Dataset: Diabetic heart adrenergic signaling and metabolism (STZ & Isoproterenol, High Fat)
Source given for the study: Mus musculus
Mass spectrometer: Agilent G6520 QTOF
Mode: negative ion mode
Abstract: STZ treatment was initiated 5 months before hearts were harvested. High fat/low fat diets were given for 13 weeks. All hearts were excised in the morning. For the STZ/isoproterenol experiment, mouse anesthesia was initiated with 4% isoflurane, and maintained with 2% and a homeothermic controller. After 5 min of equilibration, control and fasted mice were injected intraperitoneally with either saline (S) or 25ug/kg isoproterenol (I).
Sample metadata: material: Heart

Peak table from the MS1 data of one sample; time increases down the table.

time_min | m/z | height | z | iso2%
17.55 | 293.892 | 1.4e3 | - | -
17.55 | 364.240 | 1.3e3 | - | -
17.58 | 257.930 | 1.1e3 | - | -
17.58 | 446.245 | 9.7e2 | - | -
17.58 | 472.255 | 8.9e2 | - | -
17.58 | 253.020 | 7.8e2 | - | -
17.60 | 464.274 | 8.6e2 | - | -
17.60 | 448.276 | 8.5e2 | - | -
17.60 | 418.235 | 8.1e2 | - | -
17.60 | 663.345 | 7.4e2 | - | -
17.61 | 263.009 | 1.3e3 | - | -
17.61 | 250.984 | 9.5e2 | - | -
17.61 | 527.283 | 7.0e2 | - | -
17.63 | 475.299 | 8.6e2 | - | -
17.65 | 274.885 | 1.3e3 | - | -
17.65 | 290.908 | 1.2e3 | - | -
17.65 | 159.847 | 9.6e2 | - | -
17.65 | 370.870 | 9.2e2 | - | -
17.65 | 432.266 | 8.3e2 | - | -
17.65 | 637.357 | 6.8e2 | - | -
17.66 | 311.905 | 1.0e3 | - | -
17.66 | 365.228 | 1.0e3 | - | -
17.66 | 211.933 | 7.9e2 | - | -
17.68 | 327.019 | 1.5e3 | - | -
17.68 | 270.906 | 1.1e3 | - | -
17.68 | 170.833 | 6.8e2 | - | -
17.70 | 249.039 | 1.3e3 | - | -
17.70 | 297.824 | 1.2e3 | - | -
17.70 | 211.082 | 1.0e3 | - | -
17.70 | 436.277 | 8.2e2 | - | -
17.70 | 404.234 | 8.0e2 | - | -
17.70 | 445.266 | 7.8e2 | - | -
17.70 | 304.169 | 7.3e2 | - | -
17.71 | 617.348 | 1.2e3 | - | -
17.71 | 459.307 | 1.0e3 | - | -
17.71 | 636.359 | 6.9e2 | - | -
17.73 | 260.923 | 7.2e2 | - | -
17.75 | 444.244 | 1.5e3 | - | -
17.75 | 517.287 | 1.0e3 | - | -
17.75 | 460.233 | 7.5e2 | - | -
